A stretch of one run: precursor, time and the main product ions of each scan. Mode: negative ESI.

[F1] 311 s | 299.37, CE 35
moz = { 154.21, 196.33 };
height = { 999, 452 };

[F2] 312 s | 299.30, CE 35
moz = { 196.43, 197.12, 278.20 };
height = { 999, 586, 67 };

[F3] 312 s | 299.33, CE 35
moz = { 154.26 };
height = { 999 };

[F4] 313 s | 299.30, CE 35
moz = { 154.71, 196.43, 238.41, 258.29 };
height = { 479, 999, 919, 80 };

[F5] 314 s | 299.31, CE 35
moz = { 154.35, 196.36, 238.38, 299.69 };
height = { 988, 177, 209, 999 };

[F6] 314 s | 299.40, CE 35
moz = { 154.27, 196.38, 196.92, 238.39 };
height = { 770, 787, 106, 999 };

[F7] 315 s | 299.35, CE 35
moz = { 154.29, 168.12, 196.07 };
height = { 999, 375, 271 };

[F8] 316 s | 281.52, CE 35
moz = { 116.28, 133.13, 147.12, 167.46, 173.79, 175.05, 176.36, 180.18, 181.68, 195.34, 196.33, 196.92, 199.36, 201.21, 215.36, 216.13, 217.40, 220.69, 221.30, 223.14, 232.23, 232.92, 235.22, 236.47, 237.12, 240.34, 240.95, 241.44, 260.21, 260.88, 261.50, 281.34 };
height = { 28, 23, 9, 37, 35, 7, 33, 21, 49, 77, 35, 9, 35, 91, 33, 30, 54, 40, 84, 26, 14, 28, 215, 54, 19, 100, 37, 30, 26, 12, 187, 999 };

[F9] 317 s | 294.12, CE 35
moz = { 149.16, 161.11, 181.48, 192.59, 193.52, 204.27, 209.19, 213.72, 218.24, 220.80, 222.01, 225.12, 228.51, 228.99, 232.59, 233.26, 235.60, 237.59, 248.71, 249.32, 253.43, 254.94, 265.68, 272.91, 273.37, 274.20, 275.48 };
height = { 999, 71, 166, 214, 428, 36, 119, 107, 59, 500, 214, 143, 36, 36, 36, 274, 59, 83, 262, 190, 345, 24, 178, 36, 166, 214, 725 };

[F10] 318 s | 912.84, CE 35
moz = { 314.50, 360.41, 383.43, 386.40, 390.32, 392.39, 396.13, 398.35, 424.55, 452.21, 474.46, 477.54, 486.60, 504.58, 550.60, 552.52, 562.52, 576.51, 577.47, 578.88, 594.65, 600.69, 602.76, 608.57, 622.90, 628.68, 650.64, 660.61, 686.76, 688.57, 748.90, 772.70, 812.55, 852.65, 892.82, 912.97 };
height = { 190, 333, 285, 571, 809, 333, 856, 285, 666, 285, 285, 285, 619, 951, 238, 380, 238, 333, 285, 571, 380, 285, 856, 285, 476, 523, 856, 428, 999, 619, 476, 476, 571, 285, 380, 761 };

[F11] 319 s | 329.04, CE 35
moz = { 108.09, 112.23, 156.72, 158.16, 160.18, 160.55, 164.32, 174.43, 180.02, 185.01, 194.17, 196.40, 200.27, 204.37, 216.28, 220.52, 224.17, 224.75, 226.38, 232.43, 242.30, 248.42, 260.51, 264.21, 268.41, 274.25, 274.78, 280.32, 288.44, 300.28, 308.36 };
height = { 20, 139, 108, 14, 14, 139, 78, 115, 34, 10, 27, 102, 173, 98, 37, 136, 34, 88, 78, 152, 68, 102, 85, 136, 230, 20, 17, 41, 207, 58, 999 };

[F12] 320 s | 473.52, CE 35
moz = { 472.70, 473.64 };
height = { 999, 39 };

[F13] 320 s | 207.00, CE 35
moz = { 118.35, 130.13, 158.84, 162.31, 166.31, 178.28, 186.31 };
height = { 343, 67, 95, 999, 476, 152, 219 };

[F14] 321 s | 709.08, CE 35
moz = { 314.36, 322.41, 330.21, 336.81, 344.21, 362.72, 364.36, 368.38, 376.44, 380.39, 382.54, 388.44, 404.34, 422.40, 424.55, 428.36, 440.30, 448.50, 454.38, 456.48, 464.49, 472.30, 474.41, 480.72, 484.64, 496.57, 504.43, 524.53, 568.37, 582.54, 584.72, 628.60, 648.50, 668.65, 688.68, 690.72 };
height = { 212, 167, 227, 212, 348, 439, 257, 197, 363, 999, 167, 167, 333, 273, 288, 303, 182, 273, 182, 167, 530, 333, 288, 151, 242, 227, 545, 863, 227, 212, 394, 257, 666, 348, 500, 182 };

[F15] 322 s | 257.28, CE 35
moz = { 102.35, 121.92, 132.24, 147.16, 152.33, 152.83, 154.25, 155.03, 160.56, 166.44, 168.05, 170.46, 172.10, 177.03, 188.31, 192.23, 194.54, 196.38, 208.33, 209.88, 210.54, 216.41, 228.46, 236.30, 238.41, 257.29 };
height = { 135, 11, 57, 13, 183, 48, 996, 137, 65, 57, 19, 108, 159, 22, 65, 94, 164, 999, 116, 22, 226, 458, 135, 468, 390, 151 };

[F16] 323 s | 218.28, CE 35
moz = { 130.46, 155.36, 156.40, 171.40 };
height = { 19, 170, 41, 999 };

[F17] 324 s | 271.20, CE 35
moz = { 116.28, 138.06, 142.30, 146.29, 162.38, 166.46, 180.08, 182.34, 186.34, 187.12, 206.43, 208.02, 208.51, 210.40, 212.26, 222.59, 224.56, 226.46, 230.42, 250.26, 250.64 };
height = { 141, 47, 353, 223, 129, 411, 59, 623, 670, 282, 282, 24, 118, 812, 106, 271, 999, 129, 459, 141, 317 };

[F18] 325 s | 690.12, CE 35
moz = { 171.48, 312.46, 317.31, 332.52, 335.64, 337.51, 346.50, 350.56, 357.49, 361.68, 365.44, 372.42, 385.42, 392.52, 394.45, 403.81, 404.40, 409.67, 412.49, 425.35, 431.84, 436.63, 445.64, 453.50, 457.54, 465.45, 473.66, 474.68, 497.64, 529.42, 545.58, 565.42, 629.64, 649.80, 669.85, 689.78 };
height = { 175, 191, 214, 229, 160, 191, 488, 511, 397, 160, 290, 488, 214, 168, 221, 305, 206, 229, 191, 198, 336, 214, 183, 305, 412, 450, 427, 252, 160, 198, 229, 366, 168, 267, 503, 999 };

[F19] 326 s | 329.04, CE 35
moz = { 112.32, 178.44, 183.70, 196.44, 200.91, 204.55, 216.91, 218.44, 220.18, 224.43, 226.08, 228.24, 232.44, 240.10, 244.47, 248.48, 260.07, 268.34, 274.23, 282.33, 284.49, 288.42, 289.28, 300.24, 300.76, 308.50, 310.45 };
height = { 228, 127, 154, 121, 20, 255, 40, 154, 27, 288, 27, 121, 174, 308, 147, 261, 154, 248, 141, 221, 114, 644, 34, 141, 34, 999, 315 };

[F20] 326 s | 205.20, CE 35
moz = { 112.21, 116.15, 120.18, 124.68, 128.28, 140.64, 144.13, 154.26, 156.53, 158.24, 160.32, 162.13, 164.32, 165.06, 184.31, 184.71, 185.21, 205.56 };
height = { 82, 458, 505, 106, 141, 999, 646, 247, 212, 165, 352, 71, 564, 47, 658, 247, 35, 317 };

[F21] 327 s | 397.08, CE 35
moz = { 212.16, 222.56, 224.39, 225.24, 226.48, 232.12, 242.04, 244.48, 260.55, 262.55, 272.30, 274.27, 288.27, 290.32, 292.36, 296.48, 298.55, 300.64, 301.86, 304.51, 308.38, 312.49, 316.43, 325.53, 326.41, 328.48, 332.44, 336.40, 336.96, 348.38, 350.40, 350.84, 356.44, 368.80, 376.43, 377.26 };
height = { 68, 51, 65, 34, 95, 139, 122, 61, 41, 68, 115, 34, 136, 139, 48, 129, 302, 401, 44, 41, 194, 126, 374, 75, 88, 68, 102, 309, 44, 217, 41, 44, 999, 48, 704, 109 };

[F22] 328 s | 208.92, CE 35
moz = { 104.37, 120.33, 124.20, 124.68, 139.94, 142.39, 144.35, 146.29, 148.54, 154.07, 155.25, 160.40, 164.43, 168.33, 169.17, 172.45, 180.54, 188.46, 189.00, 208.65 };
height = { 101, 202, 101, 228, 278, 89, 986, 177, 329, 190, 101, 215, 480, 190, 76, 999, 493, 418, 152, 708 };

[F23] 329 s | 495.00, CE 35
moz = { 298.55, 300.38, 302.51, 306.46, 310.57, 313.50, 316.28, 320.41, 322.30, 328.43, 330.42, 331.38, 332.53, 342.50, 350.55, 354.24, 356.27, 363.15, 366.69, 368.36, 370.46, 371.58, 374.48, 390.40, 392.44, 394.45, 396.48, 406.36, 410.43, 414.36, 430.32, 434.47, 438.58, 454.40, 474.46, 476.34 };
height = { 148, 137, 329, 231, 461, 209, 242, 264, 351, 642, 318, 132, 181, 143, 725, 181, 209, 121, 121, 187, 308, 176, 214, 137, 143, 285, 181, 115, 126, 994, 132, 999, 258, 774, 555, 115 };

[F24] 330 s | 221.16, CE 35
moz = { 116.32, 132.39, 134.25, 136.31, 146.06, 149.02, 150.15, 152.29, 154.33, 156.35, 160.27, 172.42, 173.39, 174.37, 176.39, 180.43, 181.15, 192.39, 200.36 };
height = { 144, 170, 125, 280, 34, 15, 11, 367, 999, 374, 208, 273, 174, 359, 564, 567, 53, 216, 253 };

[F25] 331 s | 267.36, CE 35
moz = { 116.24, 118.17, 130.42, 133.92, 140.16, 142.44, 151.17, 154.44, 160.08, 162.23, 164.16, 178.44, 182.34, 194.44, 197.22, 198.18, 202.21, 206.49, 216.17, 217.14, 218.35, 219.12, 220.76, 222.28, 226.35, 228.96, 237.96, 238.40, 246.48, 247.23, 248.73, 267.06, 267.47 };
height = { 301, 193, 265, 217, 120, 193, 36, 337, 289, 469, 108, 289, 530, 229, 24, 566, 169, 698, 458, 24, 241, 96, 60, 60, 999, 687, 48, 349, 963, 157, 96, 987, 638 };

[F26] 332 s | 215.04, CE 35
moz = { 154.26, 155.36, 156.35, 157.30, 194.43 };
height = { 120, 329, 999, 145, 142 };

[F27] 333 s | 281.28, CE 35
moz = { 132.33, 152.21, 168.95, 172.43, 176.56, 188.21, 191.29, 192.18, 194.41, 196.50, 200.38, 204.58, 212.53, 216.23, 220.43, 232.49, 234.35, 236.25, 240.32, 252.34, 260.30, 281.33 };
height = { 59, 167, 38, 102, 86, 43, 124, 75, 91, 301, 209, 204, 118, 279, 322, 242, 81, 38, 617, 59, 999, 27 };

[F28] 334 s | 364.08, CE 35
moz = { 118.23, 128.30, 130.42, 132.00, 144.18, 145.14, 147.24, 148.17, 150.22, 176.19, 178.20, 190.36, 190.96, 209.76, 211.32, 231.24, 234.84, 237.38, 239.16, 262.32, 264.33, 275.34, 279.24, 280.11, 282.49, 299.16, 299.69, 303.54, 315.41, 317.41, 320.52, 321.27, 323.43, 325.22, 343.37, 345.46 };
height = { 165, 301, 128, 158, 45, 338, 338, 45, 361, 53, 68, 263, 143, 90, 195, 90, 75, 225, 135, 120, 60, 75, 113, 60, 323, 60, 301, 999, 113, 586, 158, 128, 976, 60, 849, 210 };

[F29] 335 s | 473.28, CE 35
moz = { 172.56, 262.32, 302.34, 304.35, 308.31, 316.47, 324.40, 328.45, 329.02, 336.35, 346.59, 348.47, 352.56, 364.32, 372.35, 380.76, 392.38, 402.36, 412.31, 426.58, 432.48, 452.42, 454.47 };
height = { 178, 178, 237, 326, 386, 297, 326, 930, 356, 138, 247, 999, 158, 89, 317, 148, 89, 79, 307, 158, 297, 237, 148 };

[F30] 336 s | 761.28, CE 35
moz = { 298.47, 300.44, 302.61, 306.54, 314.48, 328.46, 366.42, 386.93, 394.44, 402.61, 403.65, 412.45, 422.42, 427.41, 428.39, 452.38, 456.42, 476.50, 496.55, 498.40, 512.47, 516.59, 532.55, 536.45, 554.60, 556.44, 560.51, 576.58, 580.54, 616.46, 620.53, 636.62, 660.66, 700.68, 720.71, 740.89 };
height = { 402, 467, 402, 391, 380, 586, 315, 369, 489, 380, 554, 337, 326, 326, 293, 315, 467, 402, 304, 358, 337, 521, 337, 999, 630, 478, 434, 315, 369, 597, 358, 358, 456, 510, 836, 402 };

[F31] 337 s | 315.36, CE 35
moz = { 118.08, 132.13, 160.43, 163.92, 166.37, 168.14, 182.28, 186.39, 190.31, 191.21, 198.12, 201.77, 204.43, 207.12, 210.50, 211.23, 224.06, 226.07, 228.58, 230.38, 250.57, 252.65, 254.50, 255.24, 266.26, 268.55, 269.88, 271.01, 274.34, 275.21, 278.34, 294.09, 294.61, 296.60, 297.21 };
height = { 275, 479, 693, 275, 377, 102, 204, 632, 438, 244, 61, 102, 214, 244, 938, 591, 82, 194, 408, 560, 387, 244, 550, 82, 265, 999, 122, 122, 612, 122, 143, 163, 907, 540, 224 };

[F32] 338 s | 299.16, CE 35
moz = { 110.49, 154.27, 155.04, 174.57, 182.30, 190.43, 194.24, 196.33, 198.06, 210.26, 214.22, 218.53, 226.40, 232.12, 234.31, 238.43, 239.90, 250.11, 252.59, 256.10, 258.36, 278.29, 278.99 };
height = { 38, 346, 11, 103, 51, 49, 48, 931, 25, 20, 80, 66, 42, 48, 32, 999, 17, 14, 32, 13, 62, 145, 38 };

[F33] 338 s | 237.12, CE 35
moz = { 104.27, 124.21, 128.33, 132.35, 152.36, 154.55, 168.42, 172.20, 176.33, 180.24, 188.37, 188.77, 192.19, 196.30, 196.79, 200.42, 208.58, 216.28, 218.96, 237.15 };
height = { 154, 55, 49, 222, 327, 123, 43, 62, 259, 130, 55, 259, 62, 167, 333, 55, 99, 999, 49, 25 };

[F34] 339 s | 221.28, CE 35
moz = { 116.40, 135.36, 136.24, 148.34, 152.19, 154.28, 156.26, 156.94, 160.50, 172.32, 176.57, 180.45, 190.58, 192.10, 192.67, 200.32, 202.39, 221.58 };
height = { 145, 109, 218, 54, 200, 999, 454, 82, 173, 290, 409, 272, 45, 127, 318, 345, 145, 145 };

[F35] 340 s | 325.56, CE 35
moz = { 180.01, 242.28, 264.07, 305.44, 324.04, 325.51 };
height = { 27, 18, 27, 82, 23, 999 };

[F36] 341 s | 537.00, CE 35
moz = { 300.46, 304.39, 308.27, 312.39, 322.52, 324.39, 326.38, 328.44, 330.47, 332.50, 340.44, 342.44, 348.33, 350.51, 352.45, 354.49, 366.36, 368.46, 370.46, 372.43, 374.54, 388.34, 390.36, 392.50, 408.52, 410.48, 412.45, 414.36, 416.28, 430.25, 432.41, 436.46, 456.47, 476.39, 496.42, 516.55 };
height = { 202, 202, 253, 139, 149, 550, 171, 310, 171, 313, 123, 114, 111, 218, 999, 171, 183, 114, 171, 872, 114, 152, 297, 572, 120, 168, 537, 117, 344, 136, 98, 471, 487, 443, 373, 620 };

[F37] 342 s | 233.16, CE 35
moz = { 130.29, 186.40, 192.65, 196.34, 197.40, 204.14, 212.67, 214.25, 233.50 };
height = { 45, 152, 56, 79, 67, 219, 135, 999, 163 };

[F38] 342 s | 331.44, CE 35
moz = { 100.11, 112.19, 158.21, 167.64, 179.17, 186.60, 198.24, 206.76, 210.46, 220.44, 225.48, 226.26, 230.01, 235.27, 240.53, 242.02, 243.63, 244.29, 252.50, 268.68, 270.38, 281.93, 284.45, 290.34, 291.27, 302.34, 310.38, 311.52, 313.42, 331.49 };
height = { 38, 128, 38, 58, 141, 77, 26, 102, 70, 154, 58, 70, 38, 173, 211, 32, 96, 19, 141, 77, 115, 77, 166, 51, 83, 128, 64, 442, 64, 999 };

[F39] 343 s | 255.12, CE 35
moz = { 104.10, 130.17, 132.24, 132.90, 142.27, 142.93, 146.55, 149.94, 150.47, 152.40, 153.12, 162.48, 166.38, 170.32, 170.96, 172.22, 174.39, 186.08, 190.37, 194.43, 194.79, 196.21, 206.31, 210.33, 214.41, 234.38, 235.74 };
height = { 71, 79, 165, 39, 228, 31, 165, 47, 102, 173, 63, 165, 110, 999, 283, 31, 173, 622, 142, 276, 79, 110, 244, 189, 724, 747, 16 };

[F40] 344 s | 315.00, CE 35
moz = { 112.30, 132.46, 142.05, 170.32, 182.28, 186.60, 190.00, 192.35, 206.46, 208.24, 210.33, 212.46, 216.12, 228.58, 230.35, 234.02, 234.54, 250.35, 254.09, 266.31, 268.29, 274.42, 286.20, 293.95, 294.49 };
height = { 255, 235, 29, 451, 255, 235, 186, 274, 235, 147, 313, 372, 411, 216, 343, 49, 313, 382, 206, 333, 157, 931, 39, 98, 999 };

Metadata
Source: Mus musculus
MS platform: ABI Sciex 5500 QTrap
Preparation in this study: Lens homogenized in PBS, chloroform/methanol extraction with NaCl phase separation, dried organic phase reconstituted in chloroform/methanol; reversed-phase C18 LC, negative mode on ABI Sciex 5500 QTrap (EMS with IDA, precursor scans).
Method: EMS with IDA, negative mode, C18
Material: embryonic eye lens
Time: embryonic day 18.5
Genotype: wild type
Run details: chromatography: Reversed phase; Thermo Accucore C18 (100 x 4.6mm, 2um)
Data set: Deficiency in glutathione peroxidase 4 (GPX4) results in abnormal lens development and newborn cataract
